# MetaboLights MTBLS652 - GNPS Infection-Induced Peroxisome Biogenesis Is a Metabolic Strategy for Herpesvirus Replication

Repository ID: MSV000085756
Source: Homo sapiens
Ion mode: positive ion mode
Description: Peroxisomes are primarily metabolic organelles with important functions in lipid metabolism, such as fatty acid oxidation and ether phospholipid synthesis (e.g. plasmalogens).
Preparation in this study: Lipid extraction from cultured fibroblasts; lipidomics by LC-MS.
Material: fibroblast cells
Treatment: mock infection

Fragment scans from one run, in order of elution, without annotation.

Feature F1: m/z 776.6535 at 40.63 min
757.8689 ... 41, 757.1351 ... 16, 755.1689 ... 37, 746.6995 ... 14, 739.9957 ... 49, 732.0884 ... 25, 730.8845 ... 13, 723.1732 ... 20, 715.3758 ... 12, 712.2854 ... 18, 690.8796 ... 12, 677.3233 ... 29, 669.4633 ... 18, 654.9183 ... 25, 647.3011 ... 17, 635.3792 ... 45, 618.2042 ... 12, 591.3348 ... 62, 560.8687 ... 15, 519.9552 ... 15, 518.6329 ... 13, 513.3734 ... 13, 502.7538 ... 100, 392.2788 ... 52, 390.3743 ... 12, 388.7012 ... 19, 373.1103 ... 22, 280.9506 ... 14

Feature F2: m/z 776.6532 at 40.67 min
760.0106 ... 19, 758.2460 ... 27, 741.7897 ... 24, 740.2681 ... 32, 734.7734 ... 18, 730.0596 ... 62, 713.3789 ... 23, 686.9694 ... 18, 677.8019 ... 12, 666.7176 ... 43, 658.2792 ... 13, 635.2406 ... 65, 613.2017 ... 19, 591.2781 ... 100, 545.8192 ... 25, 538.6109 ... 14, 444.9566 ... 16, 407.2840 ... 12, 396.9577 ... 16, 392.0602 ... 72, 390.0940 ... 62, 384.9480 ... 12, 370.9582 ... 16, 370.3776 ... 15, 354.9456 ... 13, 280.9742 ... 38, 251.1207 ... 13, 248.8749 ... 20

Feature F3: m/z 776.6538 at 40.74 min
766.7971 ... 13, 766.2811 ... 21, 758.5853 ... 90, 757.8130 ... 73, 740.4060 ... 22, 731.1117 ... 16, 729.6301 ... 20, 718.1960 ... 15, 712.8837 ... 14, 659.7275 ... 29, 658.9164 ... 23, 635.3318 ... 27, 627.9571 ... 20, 619.8661 ... 13, 606.0305 ... 18, 598.7361 ... 31, 593.5403 ... 33, 591.2233 ... 100, 502.9570 ... 16, 445.7221 ... 17, 444.7731 ... 19, 428.3685 ... 15, 392.3331 ... 87, 371.0305 ... 68, 354.8564 ... 66, 311.2790 ... 16, 282.8743 ... 14, 237.1061 ... 34

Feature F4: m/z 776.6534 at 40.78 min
758.3633 ... 55, 747.4640 ... 15, 743.8725 ... 20, 740.3048 ... 47, 739.4542 ... 21, 732.1303 ... 16, 712.2316 ... 16, 704.2758 ... 21, 690.9548 ... 21, 685.9661 ... 16, 652.7502 ... 23, 635.3479 ... 74, 591.1049 ... 62, 561.9573 ... 15, 517.7958 ... 17, 502.7848 ... 55, 482.2020 ... 17, 444.8621 ... 21, 433.2955 ... 17, 428.9189 ... 51, 416.2133 ... 14, 392.4568 ... 81, 391.9311 ... 100, 340.8660 ... 16, 324.7090 ... 12, 294.2931 ... 18, 281.0387 ... 16, 264.8691 ... 16

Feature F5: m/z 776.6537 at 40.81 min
758.9167 ... 10, 758.2062 ... 100, 757.0834 ... 6, 741.3334 ... 7, 730.8334 ... 7, 727.3889 ... 19, 713.3839 ... 15, 695.5000 ... 7, 690.7697 ... 49, 687.8785 ... 15, 658.7897 ... 35, 635.3745 ... 11, 613.0417 ... 11, 591.4484 ... 48, 562.1398 ... 17, 520.4167 ... 9, 519.4609 ... 17, 513.0000 ... 7, 510.2852 ... 14, 502.4540 ... 20, 427.2830 ... 15, 392.2472 ... 67, 390.2879 ... 30, 380.9578 ... 14, 370.9641 ... 25, 354.8306 ... 31, 320.2862 ... 20, 238.9608 ... 12

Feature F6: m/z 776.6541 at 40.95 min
758.3538 ... 100, 757.4970 ... 35, 753.1141 ... 11, 740.6964 ... 14, 739.8639 ... 10, 733.6239 ... 9, 726.4452 ... 10, 716.9647 ... 13, 713.4825 ... 22, 710.7795 ... 9, 686.9543 ... 9, 672.0343 ... 14, 669.2917 ... 8, 659.5215 ... 27, 658.3365 ... 14, 635.2184 ... 9, 625.9761 ... 34, 591.1758 ... 13, 577.6316 ... 10, 547.4670 ... 9, 546.9496 ... 12, 502.6636 ... 16, 461.9232 ... 17, 444.8013 ... 8, 392.2712 ... 52, 385.1202 ... 22, 370.8527 ... 33, 340.8986 ... 24

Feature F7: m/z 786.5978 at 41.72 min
768.7112 ... 8, 705.6943 ... 10, 687.4167 ... 5, 645.2046 ... 100, 601.1995 ... 9, 486.5349 ... 13, 311.0864 ... 13

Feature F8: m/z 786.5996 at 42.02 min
769.5471 ... 15, 768.4167 ... 6, 767.5000 ... 5, 757.7119 ... 13, 750.5834 ... 6, 730.6986 ... 15, 727.3774 ... 15, 645.2615 ... 100, 631.8334 ... 7, 600.0834 ... 7, 548.3334 ... 6, 504.3678 ... 13, 424.9558 ... 12

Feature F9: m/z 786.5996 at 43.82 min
769.0675 ... 21, 768.4274 ... 16, 767.5420 ... 8, 750.2500 ... 5, 742.5242 ... 22, 740.6376 ... 28, 737.1667 ... 6, 727.9167 ... 5, 699.5070 ... 13, 685.7913 ... 7, 650.1667 ... 5, 645.5292 ... 27, 628.5409 ... 7, 614.2061 ... 7, 553.8790 ... 11, 524.2967 ... 19, 508.9543 ... 10, 503.3234 ... 14, 474.4167 ... 5, 421.0833 ... 4, 405.8817 ... 8, 403.0388 ... 8, 394.7500 ... 5, 392.6667 ... 4, 392.1020 ... 100, 378.2869 ... 8, 364.3423 ... 15, 294.3116 ... 32

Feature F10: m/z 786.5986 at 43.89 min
768.2883 ... 34, 763.5460 ... 10, 750.9161 ... 12, 750.0413 ... 10, 743.1262 ... 8, 742.3213 ... 27, 739.4607 ... 13, 704.7991 ... 9, 703.7827 ... 11, 701.2892 ... 8, 699.2836 ... 11, 685.4620 ... 10, 666.0834 ... 6, 651.2022 ... 13, 645.3782 ... 27, 641.4167 ... 6, 624.1235 ... 7, 621.6667 ... 8, 607.6079 ... 12, 601.5772 ... 19, 573.3298 ... 23, 553.5460 ... 16, 473.9674 ... 10, 405.1172 ... 11, 392.0891 ... 100, 349.2924 ... 15, 294.2461 ... 19, 227.1205 ... 13

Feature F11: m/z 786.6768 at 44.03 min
769.3671 ... 28, 768.7704 ... 93, 754.4019 ... 37, 750.4587 ... 11, 741.3642 ... 17, 739.0834 ... 6, 726.1268 ... 20, 710.9623 ... 12, 700.4167 ... 7, 687.2500 ... 7, 647.0338 ... 21, 645.5000 ... 5, 641.0398 ... 19, 636.1959 ... 13, 628.7822 ... 20, 601.4529 ... 17, 599.1244 ... 18, 594.4167 ... 7, 548.4170 ... 24, 493.1185 ... 16, 428.8932 ... 12, 395.2800 ... 39, 392.2818 ... 100, 377.8848 ... 18, 324.8707 ... 11, 319.2500 ... 9, 260.1965 ... 19, 227.0624 ... 21

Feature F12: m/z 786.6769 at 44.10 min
768.3334 ... 7, 749.6267 ... 17, 740.5815 ... 23, 739.9081 ... 39, 737.3334 ... 6, 726.8748 ... 12, 726.2070 ... 11, 724.7116 ... 34, 705.3026 ... 21, 701.2148 ... 25, 688.0901 ... 53, 680.8644 ... 16, 661.5000 ... 8, 651.3334 ... 9, 645.3253 ... 31, 631.1196 ... 16, 568.9167 ... 7, 568.0834 ... 9, 560.6381 ... 15, 526.2971 ... 16, 502.2088 ... 20, 490.9167 ... 8, 474.1857 ... 17, 395.2627 ... 38, 392.1685 ... 100, 390.0383 ... 16, 294.1790 ... 34, 265.2500 ... 6

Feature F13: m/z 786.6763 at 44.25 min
768.6512 ... 39, 768.1361 ... 38, 754.5417 ... 15, 728.6294 ... 17, 727.9167 ... 6, 719.5834 ... 9, 698.1403 ... 15, 688.0834 ... 7, 684.6219 ... 16, 630.8334 ... 6, 599.8693 ... 14, 583.6978 ... 12, 550.7016 ... 19, 547.2783 ... 24, 546.1672 ... 23, 524.1334 ... 17, 502.5178 ... 30, 487.2500 ... 7, 484.7947 ... 10, 474.2429 ... 100, 464.4612 ... 11, 423.3333 ... 7, 395.2906 ... 25, 392.0697 ... 86, 378.1717 ... 23, 364.3333 ... 7, 363.7805 ... 35, 358.6998 ... 13

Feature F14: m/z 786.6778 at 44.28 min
769.3821 ... 22, 768.7887 ... 11, 768.1251 ... 17, 753.8742 ... 7, 750.9504 ... 11, 704.1319 ... 8, 700.7913 ... 14, 697.2859 ... 7, 629.1407 ... 9, 583.0000 ... 5, 564.3682 ... 11, 563.1667 ... 4, 524.2090 ... 18, 518.2929 ... 13, 474.2385 ... 100, 395.4144 ... 12, 392.0629 ... 46, 364.1117 ... 22, 313.2500 ... 4, 311.2901 ... 8

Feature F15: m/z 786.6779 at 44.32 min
769.0417 ... 7, 768.4083 ... 39, 755.2947 ... 5, 750.2175 ... 9, 740.3743 ... 5, 712.2916 ... 4, 705.1263 ... 5, 656.2112 ... 5, 640.1440 ... 6, 601.3576 ... 7, 572.4664 ... 5, 502.0458 ... 4, 474.3215 ... 100, 448.1284 ... 5, 423.3275 ... 9, 392.2336 ... 39, 364.1794 ... 17, 319.3333 ... 4, 294.2034 ... 4, 227.1916 ... 6

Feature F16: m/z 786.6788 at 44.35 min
769.3661 ... 7, 768.4685 ... 39, 750.7790 ... 9, 749.2938 ... 5, 740.6172 ... 5, 688.5420 ... 10, 624.2043 ... 5, 603.0795 ... 8, 601.3848 ... 5, 591.3707 ... 11, 502.3647 ... 6, 485.5479 ... 7, 474.3010 ... 100, 419.0441 ... 5, 395.1301 ... 8, 392.7110 ... 6, 392.1985 ... 16, 376.0547 ... 7, 364.1437 ... 52, 348.8878 ... 6, 317.7500 ... 4, 313.2833 ... 5, 304.8748 ... 4

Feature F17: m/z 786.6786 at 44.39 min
768.3456 ... 18, 755.6209 ... 7, 749.8629 ... 6, 726.9958 ... 5, 687.7567 ... 16, 645.2538 ... 6, 629.3707 ... 6, 616.2770 ... 6, 543.1223 ... 4, 524.2856 ... 5, 509.0398 ... 4, 474.0783 ... 100, 423.2661 ... 8, 395.0386 ... 6, 392.0916 ... 24, 364.1256 ... 39

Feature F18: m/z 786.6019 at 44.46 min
768.9445 ... 7, 768.3046 ... 12, 739.9113 ... 5, 502.3511 ... 6, 474.1648 ... 100, 423.2567 ... 9, 392.1525 ... 23, 364.1788 ... 15, 313.2943 ... 4

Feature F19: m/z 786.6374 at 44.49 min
768.4660 ... 30, 474.1926 ... 100, 423.2837 ... 14, 395.3065 ... 8, 392.0616 ... 39, 364.0842 ... 34, 313.1805 ... 14, 294.2445 ... 4

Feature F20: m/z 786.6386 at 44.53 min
768.3932 ... 13, 474.1714 ... 100, 423.1277 ... 9, 395.3057 ... 6, 392.1222 ... 39, 364.1754 ... 21, 313.1791 ... 5, 294.0402 ... 5

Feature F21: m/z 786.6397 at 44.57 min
768.2055 ... 21, 502.0109 ... 4, 474.1368 ... 100, 423.1466 ... 18, 395.1985 ... 10, 392.1658 ... 50, 364.1345 ... 35, 313.2848 ... 9, 294.2770 ... 4

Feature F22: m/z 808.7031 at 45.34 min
790.8425 ... 5, 790.3280 ... 16, 787.8868 ... 5, 775.7122 ... 5, 765.9167 ... 7, 765.1874 ... 100, 758.6513 ... 6, 745.4109 ... 7, 727.5623 ... 9, 720.0279 ... 4, 712.0797 ... 7, 710.0043 ... 7, 703.1952 ... 5, 667.4841 ... 6, 646.4006 ... 10, 628.1079 ... 25, 598.9952 ... 7, 590.2059 ... 6, 524.0155 ... 9, 420.1755 ... 8, 416.7799 ... 5, 278.0967 ... 24, 264.2180 ... 35

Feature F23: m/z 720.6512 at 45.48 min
702.9912 ... 100, 685.3730 ... 55, 684.3690 ... 4, 674.5545 ... 11, 673.9711 ... 9, 657.7056 ... 6, 657.0761 ... 6, 599.0954 ... 13, 598.4423 ... 5, 591.0765 ... 11, 579.1889 ... 21, 573.8757 ... 4, 546.0341 ... 5, 449.2354 ... 5, 447.1320 ... 23, 429.2494 ... 5, 365.1283 ... 6, 313.1855 ... 32

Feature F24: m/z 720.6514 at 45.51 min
703.6667 ... 7, 703.0961 ... 84, 702.2770 ... 31, 699.8435 ... 6, 685.3260 ... 100, 675.1912 ... 5, 673.7684 ... 22, 657.7068 ... 6, 601.2573 ... 8, 579.3784 ... 14, 567.4619 ... 5, 447.3276 ... 13, 313.2333 ... 32

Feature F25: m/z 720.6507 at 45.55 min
703.3695 ... 100, 702.7040 ... 23, 685.3499 ... 84, 684.6667 ... 13, 683.3641 ... 6, 677.6683 ... 7, 675.5886 ... 8, 674.7512 ... 6, 673.9091 ... 7, 656.9109 ... 8, 642.6971 ... 5, 614.1351 ... 4, 599.1616 ... 9, 588.4684 ... 5, 584.0012 ... 6, 579.3002 ... 40, 519.1146 ... 4, 447.2814 ... 43, 429.2968 ... 5, 416.2888 ... 6, 313.0554 ... 30

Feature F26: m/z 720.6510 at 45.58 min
703.1356 ... 100, 702.5341 ... 4, 696.6918 ... 4, 690.5862 ... 23, 688.0359 ... 5, 685.2755 ... 75, 684.1868 ... 5, 675.7120 ... 9, 675.0014 ... 10, 673.8499 ... 8, 658.3163 ... 8, 605.3035 ... 12, 600.0557 ... 12, 598.8939 ... 13, 585.3636 ... 5, 584.8333 ... 7, 583.8785 ... 5, 579.4022 ... 24, 562.2601 ... 6, 546.1129 ... 5, 537.4514 ... 4, 449.3308 ... 9, 447.2476 ... 28, 420.8718 ... 5, 373.1621 ... 6, 313.1318 ... 21

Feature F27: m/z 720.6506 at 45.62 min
703.1808 ... 100, 702.4225 ... 7, 701.8688 ... 4, 685.4045 ... 54, 684.1826 ... 5, 656.9321 ... 7, 610.5203 ... 7, 599.0309 ... 10, 579.4232 ... 11, 563.1230 ... 4, 505.3702 ... 4, 477.5359 ... 4, 447.3122 ... 25, 425.1187 ... 5

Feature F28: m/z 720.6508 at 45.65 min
703.4544 ... 66, 702.8850 ... 100, 701.7790 ... 10, 700.1475 ... 7, 694.6218 ... 7, 685.3047 ... 58, 683.6157 ... 6, 680.1261 ... 6, 678.1122 ... 4, 674.2448 ... 5, 673.1216 ... 5, 665.2977 ... 4, 660.5645 ... 6, 656.6460 ... 11, 631.1144 ... 4, 608.0279 ... 6, 602.8842 ... 4, 599.5170 ... 4, 587.3746 ... 4, 579.3198 ... 33, 562.2489 ... 8, 463.1994 ... 4, 449.5307 ... 5, 447.2850 ... 31, 313.2046 ... 41, 209.1189 ... 4

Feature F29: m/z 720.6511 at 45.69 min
703.1609 ... 100, 702.4617 ... 21, 701.7816 ... 7, 685.3286 ... 53, 684.4280 ... 8, 677.8657 ... 6, 673.8624 ... 4, 673.2653 ... 6, 657.0573 ... 5, 656.1992 ... 5, 634.8722 ... 8, 621.3728 ... 6, 601.0870 ... 7, 598.8914 ... 18, 591.1457 ... 9, 584.9425 ... 19, 579.6087 ... 13, 579.0938 ... 18, 504.2850 ... 6, 481.2887 ... 4, 456.1133 ... 4, 447.1945 ... 62, 354.9157 ... 4, 313.2478 ... 22

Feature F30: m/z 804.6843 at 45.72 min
787.0398 ... 16, 786.4267 ... 85, 785.8956 ... 11, 770.4780 ... 41, 761.4016 ... 24, 758.1117 ... 100, 754.5755 ... 78, 745.5381 ... 10, 724.8653 ... 8, 687.4691 ... 9, 675.4167 ... 5, 673.6997 ... 10, 662.9429 ... 12, 661.9627 ... 7, 647.4167 ... 4, 619.4792 ... 14, 615.1122 ... 13, 604.5000 ... 5, 594.7917 ... 9, 566.6281 ... 7, 539.0000 ... 4, 524.2815 ... 8, 516.6274 ... 8, 488.7335 ... 19, 414.7078 ... 8, 409.3900 ... 10, 344.6966 ... 7

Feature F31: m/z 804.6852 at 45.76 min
786.9520 ... 7, 786.4380 ... 80, 785.9163 ... 61, 761.2500 ... 4, 758.3883 ... 100, 755.1165 ... 7, 722.5834 ... 6, 668.9980 ... 17, 663.4467 ... 9, 621.4167 ... 5, 548.6667 ... 5, 520.5325 ... 13, 488.8623 ... 21, 445.1667 ... 5, 414.7429 ... 11, 377.3785 ... 7, 372.8333 ... 4, 354.7857 ... 23, 321.2127 ... 7

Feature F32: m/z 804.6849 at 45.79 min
793.2951 ... 15, 787.1174 ... 10, 786.6138 ... 44, 786.0803 ... 69, 770.5472 ... 82, 761.5306 ... 10, 758.2768 ... 100, 756.7881 ... 9, 755.1217 ... 13, 754.2906 ... 10, 741.4553 ... 7, 709.2161 ... 10, 696.7863 ... 12, 690.1316 ... 8, 681.5511 ... 9, 674.9167 ... 5, 663.4057 ... 21, 619.2558 ... 10, 548.1118 ... 10, 488.7814 ... 32, 474.8675 ... 8, 460.2542 ... 23, 425.2500 ... 6, 355.1667 ... 5, 293.8827 ... 8, 280.8929 ... 14, 266.9983 ... 16, 237.0208 ... 13

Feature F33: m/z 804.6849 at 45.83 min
786.7529 ... 34, 786.2257 ... 100, 770.6180 ... 16, 758.7046 ... 11, 758.0714 ... 87, 757.3763 ... 13, 755.8687 ... 8, 754.6735 ... 19, 745.2794 ... 13, 704.9014 ... 21, 704.2019 ... 8, 697.6958 ... 8, 663.2872 ... 36, 662.2009 ... 15, 638.0394 ... 9, 619.2839 ... 18, 605.4137 ... 12, 566.1678 ... 21, 548.5331 ... 12, 524.1796 ... 20, 513.9637 ... 9, 489.0602 ... 24, 482.5869 ... 12, 432.2520 ... 11, 414.9871 ... 40, 400.8753 ... 8, 350.1389 ... 9, 326.2838 ... 9

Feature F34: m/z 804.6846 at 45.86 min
792.3707 ... 15, 788.2090 ... 14, 786.3413 ... 100, 770.7501 ... 35, 763.0448 ... 9, 758.5726 ... 26, 757.9745 ... 52, 754.6667 ... 29, 745.0365 ... 12, 741.3334 ... 6, 704.8015 ... 10, 689.8334 ... 5, 669.3671 ... 14, 663.4866 ... 30, 656.2780 ... 14, 616.3819 ... 11, 611.2066 ... 8, 566.2866 ... 18, 548.6315 ... 13, 545.8709 ... 8, 545.2148 ... 10, 529.0000 ... 6, 524.0298 ... 9, 496.5560 ... 13, 488.7854 ... 64, 478.2039 ... 12, 385.2500 ... 6, 331.1205 ... 16

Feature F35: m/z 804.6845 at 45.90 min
786.5616 ... 100, 785.7468 ... 36, 770.5168 ... 71, 765.8416 ... 62, 761.8842 ... 12, 761.2418 ... 34, 758.6088 ... 68, 758.0353 ... 92, 757.4554 ... 13, 754.4321 ... 24, 741.4815 ... 30, 705.3268 ... 25, 663.4023 ... 38, 656.0368 ... 28, 567.5834 ... 7, 566.4089 ... 22, 565.5843 ... 18, 548.9210 ... 10, 524.2019 ... 10, 519.0833 ... 7, 488.8313 ... 29, 478.3671 ... 12, 425.8813 ... 13, 392.1186 ... 11, 364.0477 ... 11, 354.9700 ... 22, 280.9167 ... 7, 279.7048 ... 12

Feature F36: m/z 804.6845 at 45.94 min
795.8328 ... 16, 786.4165 ... 93, 770.6696 ... 11, 770.1570 ... 19, 758.6078 ... 13, 758.1006 ... 100, 754.9058 ... 39, 754.3256 ... 14, 717.5339 ... 7, 714.7953 ... 9, 705.3587 ... 11, 704.6667 ... 7, 663.3988 ... 18, 661.1194 ... 7, 632.3344 ... 15, 621.5328 ... 7, 619.3458 ... 16, 566.4539 ... 9, 563.4543 ... 8, 548.2528 ... 12, 546.7828 ... 12, 541.4630 ... 8, 522.9462 ... 8, 400.2852 ... 10, 354.8736 ... 24, 329.0387 ... 9, 280.8523 ... 15, 237.2139 ... 8

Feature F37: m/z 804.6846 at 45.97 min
787.1318 ... 16, 786.3242 ... 100, 772.6368 ... 12, 772.0445 ... 8, 771.4519 ... 64, 767.9167 ... 7, 761.3004 ... 11, 760.0441 ... 9, 758.3306 ... 93, 757.8153 ... 41, 756.8336 ... 19, 754.5592 ... 80, 745.5512 ... 10, 723.1356 ... 11, 687.1211 ... 13, 672.2192 ... 12, 663.4866 ... 35, 619.3699 ... 16, 609.0449 ... 11, 605.0512 ... 10, 566.2501 ... 32, 548.7701 ... 58, 524.2396 ... 35, 522.1667 ... 7, 488.8866 ... 47, 428.8911 ... 31, 416.0833 ... 7, 354.9852 ... 48

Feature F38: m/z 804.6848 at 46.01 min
786.7113 ... 18, 786.2017 ... 16, 785.3897 ... 10, 770.2676 ... 16, 758.1482 ... 100, 754.6712 ... 20, 741.3610 ... 9, 735.8853 ... 4, 704.7083 ... 7, 659.5410 ... 4, 619.5395 ... 12, 566.3454 ... 10, 565.6984 ... 5, 533.0279 ... 5, 502.9491 ... 7, 478.3124 ... 12, 432.0346 ... 4, 355.0820 ... 10, 349.1111 ... 6

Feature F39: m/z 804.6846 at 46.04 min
787.4069 ... 21, 786.8669 ... 83, 786.1937 ... 99, 785.3322 ... 15, 774.0685 ... 25, 772.0363 ... 9, 761.5300 ... 11, 760.1083 ... 14, 758.4283 ... 100, 757.5601 ... 20, 756.1451 ... 34, 754.6743 ... 50, 753.9732 ... 33, 751.0305 ... 14, 694.5372 ... 11, 662.7220 ... 12, 635.7116 ... 13, 568.3000 ... 13, 566.7803 ... 12, 566.2803 ... 29, 548.9025 ... 23, 548.3298 ... 16, 488.7860 ... 27, 461.1337 ... 13, 414.8112 ... 30, 411.1162 ... 14, 392.0833 ... 8, 253.0452 ... 9

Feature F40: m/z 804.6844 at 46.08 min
786.4300 ... 97, 785.8338 ... 20, 772.2382 ... 19, 770.8207 ... 52, 761.3751 ... 22, 758.5558 ... 37, 757.9557 ... 100, 757.4510 ... 11, 754.4929 ... 89, 741.4446 ... 11, 726.4368 ... 40, 704.2115 ... 12, 687.1902 ... 14, 684.0379 ... 14, 663.5414 ... 17, 622.7501 ... 37, 619.4569 ... 11, 577.7052 ... 11, 566.3733 ... 42, 548.6299 ... 48, 495.4424 ... 12, 489.0029 ... 27, 478.1245 ... 12, 476.1967 ... 11, 410.2015 ... 10, 398.8995 ... 24, 305.3723 ... 12, 302.1371 ... 11

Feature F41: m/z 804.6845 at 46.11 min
786.9232 ... 18, 786.3804 ... 79, 785.7570 ... 14, 774.4998 ... 11, 770.3571 ... 19, 759.0195 ... 12, 758.1389 ... 100, 754.6218 ... 41, 702.7120 ... 8, 675.5485 ... 10, 671.2823 ... 7, 663.2908 ... 12, 627.1185 ... 6, 619.5277 ... 7, 590.8779 ... 5, 578.6283 ... 11, 566.5052 ... 15, 565.9854 ... 13, 548.3388 ... 34, 546.9632 ... 6, 488.8897 ... 16, 429.1320 ... 6, 414.8157 ... 13, 408.4584 ... 10, 356.9675 ... 7, 354.9459 ... 20, 319.1164 ... 5, 236.9993 ... 15

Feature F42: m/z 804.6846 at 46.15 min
789.8647 ... 12, 786.7915 ... 26, 786.1497 ... 59, 770.7266 ... 28, 761.1221 ... 12, 758.5476 ... 74, 757.9520 ... 100, 754.5663 ... 77, 743.5748 ... 17, 714.8781 ... 7, 704.8956 ... 7, 630.8701 ... 13, 621.5479 ... 9, 619.2952 ... 13, 566.4933 ... 35, 565.8894 ... 12, 548.9466 ... 26, 525.9167 ... 7, 503.0335 ... 9, 488.7220 ... 78, 478.4826 ... 17, 476.5360 ... 15, 451.4453 ... 9, 400.7027 ... 8, 355.1670 ... 13, 284.2986 ... 7, 247.9002 ... 23, 237.2041 ... 10

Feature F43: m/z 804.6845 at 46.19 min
787.0250 ... 6, 786.2418 ... 89, 774.3723 ... 5, 770.5226 ... 16, 768.5828 ... 11, 758.6288 ... 28, 758.0179 ... 100, 757.1236 ... 7, 756.5327 ... 5, 754.0618 ... 8, 744.2788 ... 4, 705.6977 ... 7, 663.5028 ... 13, 621.3970 ... 19, 619.0272 ... 9, 615.5333 ... 7, 613.1947 ... 5, 566.3923 ... 24, 565.7772 ... 10, 548.7151 ... 12, 538.2945 ... 6, 524.0242 ... 7, 513.2969 ... 6, 489.0545 ... 5, 478.3180 ... 8, 448.3131 ... 14, 434.3703 ... 6, 432.3720 ... 5

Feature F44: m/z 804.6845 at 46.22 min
787.3703 ... 10, 786.8633 ... 43, 786.2633 ... 65, 774.3774 ... 18, 771.0390 ... 8, 770.4926 ... 38, 758.9395 ... 14, 758.2557 ... 100, 756.4744 ... 11, 754.7309 ... 35, 723.1290 ... 18, 698.1667 ... 8, 674.5125 ... 13, 663.1514 ... 35, 662.6304 ... 32, 649.4500 ... 8, 645.5355 ... 7, 600.1191 ... 13, 566.3143 ... 55, 548.8180 ... 21, 548.1307 ... 22, 541.3813 ... 11, 478.3757 ... 12, 428.7148 ... 9, 423.2084 ... 12, 415.1989 ... 15, 382.2986 ... 9, 280.9957 ... 13

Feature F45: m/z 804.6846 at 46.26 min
786.6901 ... 82, 786.1553 ... 37, 770.8757 ... 30, 763.2795 ... 12, 759.9852 ... 10, 758.6646 ... 23, 758.0281 ... 100, 757.4444 ... 10, 754.5370 ... 64, 726.2495 ... 33, 705.3007 ... 9, 663.5404 ... 40, 648.3052 ... 10, 619.2598 ... 23, 566.2628 ... 65, 550.3682 ... 11, 548.6580 ... 23, 534.6214 ... 7, 489.1440 ... 16, 462.1667 ... 6, 461.0428 ... 8, 432.7952 ... 10, 432.2139 ... 9, 414.9648 ... 23, 354.6548 ... 35, 292.2111 ... 9, 280.9665 ... 8, 251.2027 ... 8

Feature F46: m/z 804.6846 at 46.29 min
787.0349 ... 7, 786.3932 ... 48, 785.8010 ... 14, 780.7947 ... 11, 775.7819 ... 6, 774.2955 ... 5, 770.3660 ... 14, 759.5293 ... 7, 758.6859 ... 20, 758.1774 ... 100, 757.1136 ... 8, 754.8334 ... 11, 744.6567 ... 14, 705.1667 ... 4, 674.0500 ... 8, 663.7065 ... 4, 662.6229 ... 9, 621.0784 ... 14, 615.1115 ... 6, 566.2360 ... 76, 523.7078 ... 6, 488.7906 ... 7, 471.0345 ... 6, 450.0418 ... 4, 414.7005 ... 6, 401.0395 ... 5, 317.1331 ... 8

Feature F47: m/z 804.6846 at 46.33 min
786.4817 ... 94, 785.8009 ... 42, 770.5400 ... 16, 766.3732 ... 12, 761.1199 ... 7, 759.5602 ... 10, 758.4085 ... 65, 757.5677 ... 44, 756.0278 ... 14, 754.5297 ... 17, 736.6188 ... 7, 726.3184 ... 18, 721.9550 ... 10, 715.5393 ... 6, 705.2759 ... 11, 662.2864 ... 11, 621.2569 ... 13, 566.4185 ... 100, 563.1974 ... 7, 562.3729 ... 10, 548.7924 ... 25, 548.2413 ... 38, 488.9893 ... 14, 483.0000 ... 6, 433.1972 ... 7, 414.9297 ... 10, 354.9032 ... 22, 338.9520 ... 10

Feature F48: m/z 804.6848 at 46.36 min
786.4354 ... 100, 774.2849 ... 16, 770.5229 ... 74, 768.4438 ... 13, 758.3450 ... 71, 757.8159 ... 41, 754.4592 ... 33, 745.2991 ... 12, 743.6265 ... 9, 741.1667 ... 7, 695.7861 ... 11, 663.5302 ... 41, 662.8206 ... 18, 656.6667 ... 7, 611.8864 ... 12, 566.6068 ... 66, 565.9960 ... 65, 562.6185 ... 10, 548.9302 ... 22, 548.2094 ... 20, 532.1157 ... 10, 524.3076 ... 19, 517.4592 ... 10, 497.7794 ... 13, 488.9970 ... 22, 478.2911 ... 32, 461.0440 ... 10, 355.0833 ... 7

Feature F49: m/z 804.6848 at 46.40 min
786.4706 ... 89, 785.6126 ... 12, 782.8566 ... 16, 773.8702 ... 24, 772.5351 ... 14, 770.6484 ... 52, 761.0665 ... 24, 758.2360 ... 100, 754.6240 ... 56, 740.1229 ... 16, 697.6914 ... 14, 690.6184 ... 11, 688.5519 ... 14, 687.5347 ... 19, 686.5395 ... 17, 672.5361 ... 16, 668.9943 ... 23, 657.2898 ... 18, 621.2712 ... 25, 619.6270 ... 10, 572.4550 ... 15, 566.3376 ... 57, 548.4200 ... 31, 545.2813 ... 11, 519.8842 ... 12, 504.7975 ... 10, 489.0307 ... 22, 488.5174 ... 45

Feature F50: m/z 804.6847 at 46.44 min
795.8840 ... 7, 791.1333 ... 6, 786.2916 ... 100, 772.3802 ... 6, 770.8384 ... 26, 760.6170 ... 6, 759.5335 ... 5, 758.1589 ... 50, 757.4156 ... 11, 754.7822 ... 65, 741.2479 ... 8, 725.9173 ... 9, 715.8742 ... 6, 701.8754 ... 11, 687.7886 ... 7, 663.7883 ... 6, 662.1268 ... 6, 629.2070 ... 6, 621.3918 ... 18, 590.3691 ... 5, 568.2217 ... 7, 566.2268 ... 32, 548.8947 ... 15, 548.2913 ... 5, 488.9496 ... 5, 414.8446 ... 10, 355.1382 ... 7, 281.1194 ... 6

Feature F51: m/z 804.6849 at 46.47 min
787.2444 ... 35, 786.5568 ... 25, 785.3703 ... 15, 770.5916 ... 41, 769.1884 ... 16, 763.2241 ... 10, 759.3453 ... 19, 758.0790 ... 100, 756.1785 ... 13, 754.5535 ... 33, 717.2097 ... 10, 715.4892 ... 37, 687.7822 ... 9, 687.2803 ... 10, 681.8701 ... 15, 676.2861 ... 14, 663.6138 ... 10, 619.5226 ... 22, 576.7965 ... 11, 566.2741 ... 57, 523.9932 ... 19, 500.9645 ... 9, 478.3685 ... 9, 467.2908 ... 10, 461.2149 ... 11, 369.2788 ... 12, 354.8350 ... 18, 236.8072 ... 25
